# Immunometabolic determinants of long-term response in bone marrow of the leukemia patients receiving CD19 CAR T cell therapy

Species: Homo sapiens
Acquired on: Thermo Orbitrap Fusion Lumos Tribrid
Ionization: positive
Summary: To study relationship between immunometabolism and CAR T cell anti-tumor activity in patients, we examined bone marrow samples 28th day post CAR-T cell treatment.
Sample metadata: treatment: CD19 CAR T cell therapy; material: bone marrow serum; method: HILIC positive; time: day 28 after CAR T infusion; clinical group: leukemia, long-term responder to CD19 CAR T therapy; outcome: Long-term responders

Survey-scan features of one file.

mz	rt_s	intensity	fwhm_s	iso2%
341.266	616	1.8e5	35	-
106.086	616	3.1e5	8	-
245.100	616	2.8e5	125	-
261.131	616	2.6e5	125	-
201.073	616	2.1e5	42	-
125.107	617	5.3e5	5	-
153.979	620	2.0e5	114	-
197.001	621	1.5e6	120	-
196.951	621	4.2e5	115	-
126.091	622	2.9e5	20	-
200.005	622	2.8e5	141	-
202.994	622	2.4e5	102	-
159.970	623	4.5e5	114	-
125.107	623	6.4e5	7	-
175.985	623	2.9e5	118	-
175.001	623	2.3e5	109	-
141.983	624	3.1e5	115	-
125.107	630	6.1e5	6	-
104.992	633	7.4e5	40	-
125.107	634	6.4e5	8	-
142.948	634	1.7e5	45	-
118.086	635	4.1e5	20	-
139.988	637	7.8e5	51	-
200.997	637	1.7e6	142	-
157.975	637	1.1e6	119	-
104.992	638	7.2e5	3	-
280.954	638	3.4e5	88	-
106.086	640	3.2e5	41	-
125.107	641	6.8e5	6	-
141.005	644	4.2e5	27	-
118.086	644	3.5e5	4	-
97.991	646	6.2e5	12	-
165.965	646	3.3e5	60	-
97.991	649	7.9e5	3	-
206.992	649	1.8e5	48	-
125.107	650	6.6e5	5	-
163.968	650	5.9e5	57	-
204.995	650	3.4e5	58	-
315.964	650	3.7e5	56	-
185.021	651	2.3e5	53	-
317.959	651	1.6e5	53	-
80.131	652	6.5e5	2	-
218.034	652	2.7e5	54	-
167.964	652	2.3e5	54	-
356.941	652	2.1e5	59	-
218.934	652	1.7e5	86	-
272.937	654	2.0e5	65	-
200.034	656	1.7e5	73	-
125.107	657	7.7e5	8	-
74.096	657	7.3e5	22	-
112.978	657	3.7e5	50	-
116.986	657	1.9e5	46	-
97.991	658	8.7e5	10	-
158.996	658	4.5e5	57	-
143.995	658	3.8e5	56	-
140.006	659	2.0e5	11	-
80.131	659	6.3e5	2	-
163.133	659	1.6e5	124	-
374.939	659	1.6e5	28	-
198.989	660	3.7e5	60	-
316.002	660	2.2e5	41	-
125.107	660	5.5e5	2	-
218.984	660	2.6e5	86	-
97.991	661	9.0e5	6	-
199.039	661	3.6e5	54	-
177.958	661	1.7e5	61	-
237.979	662	2.1e5	59	-
222.005	662	3.1e5	65	-
154.005	663	3.0e5	59	-
338.968	664	1.3e6	48	-
177.007	664	1.9e5	54	-
256.965	665	8.9e5	44	-
158.972	665	2.0e5	49	-
125.107	665	6.3e5	9	-
97.991	666	7.9e5	2	-
199.999	666	2.4e5	56	-
139.018	667	3.2e5	63	-
420.971	667	2.9e5	44	-
262.982	668	1.5e6	71	-
98.975	668	1.2e6	56	-
141.005	668	7.0e5	30	-
274.975	668	2.9e5	40	-
371.316	668	2.6e5	164	-
149.023	668	2.0e5	117	-
118.086	669	3.3e5	5	-
201.026	671	2.5e5	54	-
344.985	672	3.0e5	69	-
97.991	672	7.5e5	4	-
139.988	676	6.8e5	13	-
141.005	676	6.1e5	7	-
354.940	676	2.4e5	71	-
97.991	676	7.7e5	5	-
313.964	676	3.9e5	64	-
126.091	677	3.4e5	59	-
140.008	677	2.1e5	11	-
159.008	679	1.9e5	65	-
125.107	679	6.8e5	13	-
118.086	680	3.7e5	9	-
126.136	682	1.0e6	3	-
97.991	682	7.3e5	3	-
